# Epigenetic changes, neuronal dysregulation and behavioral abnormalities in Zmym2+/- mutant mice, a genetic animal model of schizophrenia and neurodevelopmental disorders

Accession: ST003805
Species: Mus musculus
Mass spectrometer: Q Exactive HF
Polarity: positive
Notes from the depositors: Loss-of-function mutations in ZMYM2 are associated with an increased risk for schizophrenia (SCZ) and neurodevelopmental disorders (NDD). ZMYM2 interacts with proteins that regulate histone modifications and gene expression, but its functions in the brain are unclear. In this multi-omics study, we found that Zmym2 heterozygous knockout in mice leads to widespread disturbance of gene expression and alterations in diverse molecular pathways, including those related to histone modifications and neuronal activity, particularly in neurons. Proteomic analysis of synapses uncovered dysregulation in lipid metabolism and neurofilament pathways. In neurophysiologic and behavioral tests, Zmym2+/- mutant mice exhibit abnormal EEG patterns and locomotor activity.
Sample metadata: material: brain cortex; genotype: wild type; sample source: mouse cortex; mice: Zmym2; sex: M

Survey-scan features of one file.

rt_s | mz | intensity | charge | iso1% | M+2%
142 | 228.196 | 9.2e5 | - | - | -
142 | 166.098 | 8.9e5 | - | - | -
145 | 196.170 | 1.2e6 | - | - | -
145 | 123.092 | 6.0e5 | - | - | -
146 | 195.088 | 7.3e5 | 1 | 9 | -
146 | 74.097 | 4.6e5 | - | - | -
146 | 244.191 | 8.5e5 | - | - | -
146 | 232.191 | 3.4e5 | - | - | -
146 | 158.154 | 2.7e5 | 1 | 10 | -
147 | 380.337 | 3.1e5 | 1 | 24 | -
147 | 336.326 | 3.3e5 | 1 | 25 | -
147 | 100.076 | 2.5e6 | - | - | -
147 | 273.254 | 1.7e6 | 1 | 15 | -
147 | 211.170 | 1.6e6 | 1 | 12 | -
147 | 232.191 | 1.6e6 | 1 | 13 | 5
147 | 193.159 | 1.4e6 | 1 | 12 | -
147 | 300.290 | 1.4e6 | 1 | 18 | -
147 | 326.305 | 1.3e6 | 1 | 27 | -
147 | 175.148 | 8.5e5 | 1 | 13 | -
147 | 256.227 | 8.1e5 | 1 | 14 | -
147 | 240.196 | 6.3e5 | 1 | 14 | -
147 | 95.086 | 5.8e5 | 1 | 6 | -
147 | 258.243 | 5.8e5 | 1 | 22 | 8
147 | 242.212 | 5.7e5 | 1 | 14 | -
147 | 232.170 | 5.1e5 | 1 | 16 | -
147 | 272.222 | 4.8e5 | 1 | 17 | -
147 | 328.321 | 4.8e5 | 1 | 22 | -
147 | 324.290 | 4.5e5 | 1 | 21 | -
147 | 298.274 | 3.8e5 | 1 | 16 | -
147 | 250.178 | 3.8e5 | 1 | 16 | 25
147 | 537.536 | 3.8e5 | 1 | 33 | -
147 | 254.212 | 3.3e5 | 1 | 19 | -
147 | 288.253 | 3.1e5 | 1 | 18 | -
147 | 483.416 | 2.7e5 | 1 | 27 | -
147 | 197.154 | 2.7e5 | 1 | 13 | -
147 | 109.101 | 3.5e5 | - | - | -
147 | 266.173 | 3.5e5 | 1 | 12 | -
147 | 224.186 | 3.2e5 | 1 | 17 | 28
148 | 198.186 | 3.3e6 | - | - | -
148 | 200.165 | 1.8e6 | 1 | 12 | -
148 | 196.170 | 1.2e6 | - | - | -
148 | 289.249 | 6.1e5 | 1 | 17 | -
148 | 74.097 | 5.4e5 | 1 | 7 | -
148 | 144.982 | 3.7e5 | - | - | -
148 | 259.238 | 2.7e5 | 1 | 16 | -
148 | 207.159 | 1.7e6 | 1 | 10 | 25
148 | 438.379 | 3.9e5 | 1 | 22 | -
148 | 212.165 | 1.7e6 | 1 | 13 | -
148 | 218.154 | 4.8e5 | 1 | 19 | -
149 | 279.093 | 3.6e5 | 1 | 19 | -
149 | 230.175 | 1.3e6 | - | - | -
149 | 223.989 | 5.0e5 | 1 | 7 | -
149 | 424.363 | 4.1e5 | - | - | -
149 | 125.071 | 1.1e6 | - | - | -
149 | 123.092 | 6.0e5 | 1 | 8 | -
150 | 100.076 | 2.4e6 | - | - | -
150 | 166.098 | 1.1e6 | - | - | -
151 | 125.071 | 1.1e6 | - | - | -
151 | 172.133 | 7.8e5 | - | - | -
151 | 186.149 | 3.8e5 | - | - | -
151 | 198.149 | 8.0e5 | 1 | 11 | -
151 | 114.067 | 6.3e5 | - | - | -
151 | 216.160 | 5.2e5 | 1 | 16 | -
152 | 100.076 | 2.1e6 | - | - | -
152 | 178.108 | 4.1e5 | 1 | 10 | -
152 | 102.055 | 3.5e5 | - | - | -
153 | 144.982 | 5.0e5 | - | - | -
154 | 368.082 | 6.7e5 | 1 | 15 | 4
154 | 192.051 | 5.0e5 | 1 | 6 | -
154 | 351.056 | 3.3e5 | - | - | -
154 | 196.170 | 1.3e6 | - | - | -
155 | 172.133 | 3.2e6 | 1 | 10 | -
155 | 109.101 | 4.2e5 | 1 | 8 | -
156 | 282.082 | 7.5e5 | 1 | 10 | -
156 | 155.107 | 5.0e5 | - | - | -
156 | 287.037 | 3.0e5 | 1 | 9 | -
156 | 100.076 | 2.1e6 | - | - | -
156 | 310.113 | 2.9e5 | 1 | 10 | -
158 | 100.076 | 2.1e6 | - | - | -
158 | 228.196 | 1.2e6 | - | - | -
160 | 196.170 | 1.2e6 | - | - | -
161 | 288.253 | 1.3e6 | - | - | -
161 | 216.196 | 1.0e6 | 1 | 13 | -
161 | 228.196 | 8.9e5 | - | - | -
163 | 196.170 | 1.2e6 | - | - | -
163 | 251.185 | 7.5e5 | - | - | -
164 | 170.118 | 9.3e5 | - | - | -
164 | 188.128 | 4.3e5 | 1 | 11 | -
164 | 100.076 | 2.0e6 | - | - | -
164 | 220.118 | 9.7e5 | - | - | -
164 | 198.186 | 2.1e6 | - | - | -
165 | 198.186 | 2.3e6 | - | - | -
166 | 220.118 | 2.3e6 | - | - | -
166 | 196.170 | 1.3e6 | - | - | -
166 | 125.071 | 9.2e5 | - | - | -
166 | 166.098 | 6.8e5 | - | - | -
166 | 113.035 | 5.3e5 | - | - | -
166 | 251.185 | 8.1e5 | 1 | 15 | -
167 | 170.118 | 8.2e5 | - | - | -
168 | 113.035 | 6.8e5 | 1 | 4 | -
169 | 100.076 | 2.4e6 | - | - | -
169 | 125.071 | 9.9e5 | - | - | -
169 | 196.170 | 1.4e6 | - | - | -
171 | 166.098 | 7.2e5 | - | - | -
171 | 196.170 | 1.3e6 | - | - | -
173 | 166.098 | 7.3e5 | - | - | -
173 | 123.092 | 5.4e5 | 1 | 6 | -
175 | 193.144 | 7.3e5 | - | - | -
175 | 125.071 | 9.6e5 | - | - | -
176 | 100.076 | 2.4e6 | - | - | -
176 | 198.186 | 2.3e6 | - | - | -
176 | 193.144 | 7.1e5 | - | - | -
177 | 196.170 | 1.4e6 | - | - | -
177 | 100.076 | 2.4e6 | - | - | -
177 | 123.092 | 5.4e5 | - | - | -
178 | 196.170 | 1.3e6 | - | - | -
179 | 198.185 | 2.2e6 | - | - | -
179 | 221.121 | 1.5e6 | - | - | -
180 | 100.076 | 2.5e6 | - | - | -
180 | 792.671 | 2.7e5 | - | - | -
181 | 196.170 | 1.4e6 | 1 | 15 | -
181 | 158.027 | 3.2e5 | - | - | -
181 | 195.088 | 4.7e5 | - | - | -
182 | 198.186 | 2.3e6 | - | - | -
182 | 221.121 | 2.2e6 | - | - | -
182 | 237.170 | 9.1e5 | - | - | -
182 | 437.374 | 7.3e5 | - | - | -
182 | 195.088 | 4.7e5 | - | - | -
182 | 202.108 | 2.9e5 | - | - | -
183 | 166.098 | 7.6e5 | - | - | -
183 | 100.076 | 2.4e6 | - | - | -
183 | 237.170 | 9.6e5 | - | - | -
183 | 195.088 | 4.5e5 | - | - | -
183 | 113.035 | 4.3e5 | - | - | -
184 | 123.092 | 5.6e5 | - | - | -
185 | 221.121 | 2.2e6 | - | - | -
185 | 126.092 | 3.1e5 | - | - | -
185 | 166.098 | 7.9e5 | - | - | -
186 | 113.035 | 1.5e6 | - | - | -
186 | 782.650 | 3.2e5 | 1 | 52 | -
187 | 179.128 | 8.6e5 | - | - | -
187 | 166.098 | 7.6e5 | - | - | -
188 | 100.076 | 2.6e6 | - | - | -
188 | 198.186 | 2.3e6 | - | - | -
188 | 196.170 | 1.4e6 | - | - | -
188 | 237.170 | 9.8e5 | 1 | 12 | -
188 | 195.088 | 4.8e5 | - | - | -
188 | 113.035 | 2.4e6 | - | - | -
188 | 179.128 | 9.6e5 | - | - | -
189 | 113.035 | 3.1e6 | - | - | -
189 | 100.076 | 2.4e6 | - | - | -
190 | 202.108 | 3.2e5 | - | - | -
191 | 728.604 | 8.4e5 | 1 | 49 | 13
191 | 114.067 | 6.6e5 | - | - | -
191 | 74.097 | 3.4e5 | - | - | -
191 | 86.060 | 2.6e5 | - | - | -
191 | 179.128 | 1.2e6 | - | - | -
191 | 123.092 | 6.0e5 | - | - | -
191 | 198.186 | 2.3e6 | - | - | -
192 | 245.077 | 1.1e6 | - | - | -
192 | 179.128 | 1.2e6 | - | - | -
193 | 166.098 | 7.8e5 | - | - | -
193 | 196.155 | 2.9e5 | - | - | -
194 | 198.186 | 2.2e6 | - | - | -
194 | 196.170 | 1.4e6 | - | - | -
194 | 123.092 | 6.2e5 | - | - | -
194 | 100.076 | 2.7e6 | - | - | -
195 | 166.098 | 8.1e5 | - | - | -
195 | 125.071 | 1.0e6 | - | - | -
196 | 179.128 | 1.4e6 | 1 | 10 | -
197 | 198.186 | 2.3e6 | - | - | -
197 | 245.077 | 1.5e6 | - | - | -
198 | 166.098 | 7.5e5 | - | - | -
198 | 100.076 | 2.5e6 | - | - | -
199 | 74.097 | 3.0e5 | - | - | -
200 | 179.128 | 1.1e6 | - | - | -
200 | 125.071 | 1.0e6 | - | - | -
200 | 245.077 | 1.7e6 | - | - | -
200 | 223.154 | 9.7e5 | - | - | -
200 | 166.098 | 7.7e5 | - | - | -
200 | 195.088 | 5.0e5 | - | - | -
200 | 114.038 | 2.7e5 | - | - | -
202 | 245.077 | 1.7e6 | 1 | 10 | -
202 | 74.097 | 3.1e5 | - | - | -
202 | 125.091 | 5.7e5 | - | - | -
202 | 166.098 | 7.7e5 | - | - | -
202 | 195.088 | 5.2e5 | - | - | -
202 | 798.646 | 3.2e5 | 1 | 48 | -
203 | 196.170 | 1.3e6 | - | - | -
203 | 100.076 | 2.6e6 | - | - | -
203 | 114.038 | 2.8e5 | - | - | -
204 | 179.128 | 6.9e5 | - | - | -
204 | 497.133 | 3.1e5 | 1 | 20 | -
204 | 166.098 | 7.4e5 | - | - | -
205 | 198.186 | 2.3e6 | - | - | -
205 | 318.135 | 4.2e5 | - | - | -
206 | 223.154 | 1.9e6 | - | - | -
207 | 198.186 | 2.2e6 | - | - | -
207 | 196.170 | 1.2e6 | - | - | -
207 | 166.098 | 7.7e5 | - | - | -
